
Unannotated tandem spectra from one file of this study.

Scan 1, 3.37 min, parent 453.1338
* 93.0332=30
* 96.8636=2
* 159.0792=2
* 205.0651=9
* 221.0944=2
* 247.0764=7
* 253.0509=2
* 265.0500=4
* 273.0932=4
* 275.0686=3
* 289.0866=100
* 291.1014=10
* 315.1025=9
* 317.0813=11
* 331.0965=4
* 341.0807=8
* 359.0900=17
* 427.9630=2

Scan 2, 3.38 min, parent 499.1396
* 252.9427=3
* 289.0867=96
* 295.2956=3
* 304.2975=4
* 359.0918=100
* 359.1381=6

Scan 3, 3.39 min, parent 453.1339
* 71.9868=1
* 93.0332=12
* 112.9838=2
* 200.7721=1
* 253.0496=2
* 265.0494=6
* 289.0868=100
* 291.1010=6
* 304.2862=2
* 315.1023=2
* 317.0811=6
* 341.0814=6
* 357.0745=2
* 359.0919=62
* 359.1441=2

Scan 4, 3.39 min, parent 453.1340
* 51.0388=4
* 60.9321=5
* 92.9185=7
* 93.0332=100
* 180.0585=5
* 181.0645=5
* 205.0651=93
* 221.0962=28
* 231.0822=5
* 245.0947=6
* 247.0761=17
* 260.8017=5
* 288.0789=20
* 289.0862=25
* 412.8166=5

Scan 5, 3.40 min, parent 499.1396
* 93.0330=18
* 215.7613=30
* 289.0869=100
* 341.0812=5
* 347.0651=4
* 359.0931=45

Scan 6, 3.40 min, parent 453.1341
* 93.0331=27
* 107.0131=2
* 205.0656=5
* 221.0964=4
* 247.0764=5
* 265.0502=4
* 273.0920=9
* 275.0725=3
* 288.0798=3
* 289.0500=4
* 289.0865=100
* 291.1020=12
* 315.1028=5
* 317.0808=10
* 331.0951=4
* 341.0834=9
* 349.3344=2
* 359.0923=17

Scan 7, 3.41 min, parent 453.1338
* 93.0331=9
* 99.9239=2
* 112.9841=2
* 121.9639=1
* 265.0489=6
* 266.0588=2
* 289.0497=3
* 289.0866=100
* 291.1019=8
* 291.7869=2
* 304.2842=2
* 315.1035=5
* 317.0811=3
* 317.1815=2
* 331.0977=3
* 341.0803=3
* 359.0922=64
* 411.3911=2

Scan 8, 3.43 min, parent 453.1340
* 93.0333=30
* 205.0658=12
* 228.1380=3
* 245.0976=4
* 247.0764=6
* 265.0522=3
* 273.0904=4
* 275.0739=4
* 289.0865=100
* 289.1214=5
* 291.1012=7
* 313.0856=5
* 315.1025=5
* 317.0819=11
* 341.0818=7
* 359.0926=23
* 416.9266=3

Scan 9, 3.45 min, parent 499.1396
* 85.9929=18
* 93.0330=43
* 150.1103=18
* 205.0650=100
* 215.7655=48
* 289.0863=46
* 398.8866=21

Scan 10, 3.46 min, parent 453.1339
* 67.9337=3
* 72.0177=3
* 93.0334=23
* 205.0648=4
* 221.0962=6
* 247.0755=7
* 265.0505=5
* 267.0667=3
* 273.0919=4
* 288.0795=3
* 289.0861=100
* 291.1032=11
* 317.0819=13
* 331.0969=3
* 341.0802=4
* 359.0923=20

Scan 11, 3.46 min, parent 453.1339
* 93.0328=9
* 101.1242=2
* 265.0513=4
* 289.0867=100
* 291.1036=6
* 304.2883=3
* 315.1020=4
* 317.0831=4
* 341.0824=3
* 359.0924=64

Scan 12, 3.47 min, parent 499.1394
* 64.9724=16
* 86.8974=14
* 93.0327=57
* 127.1599=13
* 205.0644=32
* 215.7594=100
* 221.0981=16
* 240.0185=15
* 289.0850=22
* 304.2758=20
* 323.0318=16

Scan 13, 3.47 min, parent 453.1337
* 93.0332=81
* 146.0930=8
* 205.0652=100
* 221.0963=13
* 247.0756=13
* 288.0792=18
* 289.0863=16
* 335.7821=8

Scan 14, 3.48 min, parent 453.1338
* 93.0331=16
* 215.7490=9
* 238.0630=3
* 289.0869=100
* 291.0998=5
* 315.1037=4
* 317.0793=3
* 359.0924=67
* 374.0334=3

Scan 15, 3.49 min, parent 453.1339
* 93.0332=12
* 111.8456=3
* 112.9839=5
* 215.7475=15
* 265.0518=5
* 265.2324=4
* 266.0564=4
* 289.0866=100
* 291.1029=13
* 317.0784=4
* 331.1009=4
* 359.0920=69

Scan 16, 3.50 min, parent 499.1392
* 76.9332=7
* 93.0333=10
* 289.0871=100
* 359.0930=89
* 433.1422=8

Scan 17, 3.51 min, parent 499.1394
* 93.0335=15
* 215.7641=68
* 248.8716=10
* 289.0869=100
* 359.0928=57
* 427.6712=10

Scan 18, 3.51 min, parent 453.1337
* 70.0110=4
* 91.0714=4
* 93.0331=29
* 173.1283=4
* 247.0784=7
* 265.0529=6
* 273.0903=8
* 289.0867=100
* 291.1023=9
* 315.1014=5
* 317.0801=6
* 341.0809=9
* 359.0940=21

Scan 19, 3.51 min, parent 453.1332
* 93.0329=15
* 289.0511=5
* 289.0867=100
* 291.1043=4
* 304.3036=4
* 359.0927=77

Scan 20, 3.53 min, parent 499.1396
* 86.0872=7
* 93.0334=12
* 205.1122=7
* 215.7579=59
* 265.0496=7
* 266.0572=7
* 289.0867=100
* 304.2740=8
* 317.0815=8
* 359.0932=37
* 378.9368=7
* 417.1061=9

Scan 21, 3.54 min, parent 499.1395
* 93.0331=72
* 93.0767=55
* 205.0647=96
* 215.7695=100
* 272.2815=50
* 288.0797=48

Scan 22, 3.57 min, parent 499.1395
* 67.9273=49
* 93.0333=85
* 205.0649=100
* 220.9807=46
* 221.0991=62
* 284.2599=49

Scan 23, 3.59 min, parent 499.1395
* 93.0333=25
* 104.0491=5
* 112.1348=5
* 289.0866=100
* 291.1026=9
* 304.2781=9
* 359.0920=45

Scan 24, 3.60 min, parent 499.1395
* 93.0331=100
* 205.0650=82
* 221.0961=15
* 247.0759=13
* 278.0639=11
* 281.7427=11
* 288.0799=14
* 289.0865=43

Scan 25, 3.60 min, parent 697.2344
* 82.0848=12
* 124.0851=12
* 157.9754=12
* 175.0389=100
* 255.7439=14
* 319.0147=13

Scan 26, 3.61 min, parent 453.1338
* 92.9184=3
* 93.0332=100
* 111.9753=3
* 119.0492=4
* 171.0442=3
* 177.0692=3
* 180.0571=5
* 181.0652=4
* 189.0693=4
* 196.0519=3
* 197.0611=3
* 204.0573=6
* 205.0650=91
* 209.0604=6
* 219.0812=4
* 220.0885=3
* 221.0957=24
* 221.1644=2
* 225.0539=3
* 230.0723=3
* 231.0804=12
* 244.0886=5
* 245.0967=13
* 247.0758=18
* 265.0500=4
* 270.0697=4
* 271.0758=7
* 273.0912=6
* 275.0729=7
* 288.0801=32
* 289.0882=22
* 292.2510=3
* 313.0881=5
* 438.2593=3

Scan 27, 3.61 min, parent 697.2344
* 102.0939=57
* 132.0202=72
* 160.0158=100
* 228.8151=66
* 236.0751=63
* 547.9852=61

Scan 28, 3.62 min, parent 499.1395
* 93.0333=27
* 113.1438=2
* 114.1246=2
* 205.0654=3
* 245.0951=2
* 265.0488=5
* 287.9951=2
* 289.0867=100
* 291.1017=8
* 304.2810=5
* 313.0896=3
* 315.1023=3
* 317.0820=5
* 331.0945=2
* 341.0822=3
* 359.0916=32

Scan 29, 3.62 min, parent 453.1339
* 93.0332=26
* 197.0595=4
* 205.0652=9
* 221.0581=1
* 221.0970=5
* 225.0540=1
* 231.0803=1
* 237.0546=1
* 245.0958=4
* 247.0758=9
* 247.1109=1
* 249.0923=1
* 253.0510=1
* 265.0497=5
* 266.0583=2
* 267.0672=1
* 273.0920=5
* 275.0717=4
* 288.0791=4
* 289.0869=100
* 289.1185=1
* 291.1028=10
* 297.0938=1
* 304.2986=1
* 313.0848=2
* 315.1020=5
* 316.0736=2
* 317.0818=10
* 331.0965=4
* 341.0808=7
* 359.0916=14

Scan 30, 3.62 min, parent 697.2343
* 82.9429=62
* 135.0281=64
* 160.0154=78
* 175.0386=100
* 230.8167=64
* 272.8798=70
* 366.8524=65
* 411.0589=62
* 508.5190=75

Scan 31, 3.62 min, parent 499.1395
* 63.0107=5
* 93.0332=99
* 112.0846=5
* 175.1914=5
* 205.0654=100
* 221.0959=39
* 231.0795=7
* 245.0972=8
* 246.0993=7
* 247.0762=23
* 273.0909=11
* 275.0716=10
* 288.0788=28
* 289.0851=44

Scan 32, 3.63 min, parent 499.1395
* 79.1152=1
* 81.0304=1
* 93.0329=10
* 193.8985=2
* 197.7862=2
* 215.7487=8
* 215.7737=3
* 225.0259=2
* 265.0477=3
* 289.0499=3
* 289.0867=100
* 291.1029=3
* 315.1001=2
* 317.0819=2
* 341.0815=2
* 359.0399=3
* 359.0923=98
* 359.1442=3

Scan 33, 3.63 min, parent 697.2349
* 62.9270=41
* 175.0388=100
* 216.9046=43
* 270.8508=41
* 314.1011=45
* 416.2681=44

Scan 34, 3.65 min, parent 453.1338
* 89.9084=1
* 93.0332=28
* 126.0661=1
* 169.0047=2
* 197.0587=2
* 205.0647=11
* 221.0604=2
* 221.0960=8
* 245.0955=2
* 247.0756=9
* 265.0503=7
* 266.0562=3
* 273.0924=7
* 275.0708=2
* 288.0788=2
* 289.0865=100
* 289.1432=2
* 291.1036=11
* 297.0916=2
* 313.0878=2
* 315.0656=2
* 315.1024=8
* 316.0717=2
* 317.0812=10
* 331.0965=7
* 341.0819=3
* 359.0918=18

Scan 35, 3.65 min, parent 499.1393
* 93.0333=100
* 205.0651=78
* 221.0972=14
* 232.9284=9
* 247.0766=10
* 273.0940=9
* 288.0788=14
* 289.0871=31

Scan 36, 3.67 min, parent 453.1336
* 80.9967=3
* 87.1221=2
* 93.0333=31
* 154.0403=3
* 205.0647=9
* 221.0969=6
* 245.0948=3
* 247.0758=13
* 265.0500=4
* 273.0913=6
* 275.0715=3
* 289.0868=100
* 291.1017=11
* 313.0874=4
* 315.1031=3
* 317.0804=12
* 331.0955=2
* 341.0807=5
* 359.0934=17

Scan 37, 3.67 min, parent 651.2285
* 66.0604=21
* 134.0366=33
* 160.0150=100
* 175.0386=49
* 212.1470=24
* 222.9363=25
* 303.9124=22
* 407.0502=25

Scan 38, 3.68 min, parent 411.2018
* 55.0177=3
* 57.0333=2
* 59.0126=28
* 71.0125=34
* 72.9918=1
* 73.0282=15
* 83.0125=8
* 85.0281=20
* 87.0074=3
* 89.0230=8
* 95.0125=4
* 99.0074=5
* 101.0230=34
* 113.0230=19
* 119.0337=4
* 159.0286=1
* 161.0443=2
* 187.1480=1
* 231.1384=7
* 249.0866=1
* 249.1490=100
* 411.2020=15

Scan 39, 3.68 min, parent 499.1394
* 66.9481=4
* 111.0626=4
* 179.0639=4
* 215.7697=8
* 289.0865=94
* 304.2866=5
* 315.1050=4
* 359.0919=100

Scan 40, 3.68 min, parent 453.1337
* 50.0019=2
* 93.0333=18
* 130.9258=2
* 136.0088=2
* 265.0486=3
* 289.0501=4
* 289.0867=100
* 291.1029=3
* 315.1035=5
* 317.0821=8
* 331.0972=4
* 341.0789=3
* 359.0926=60
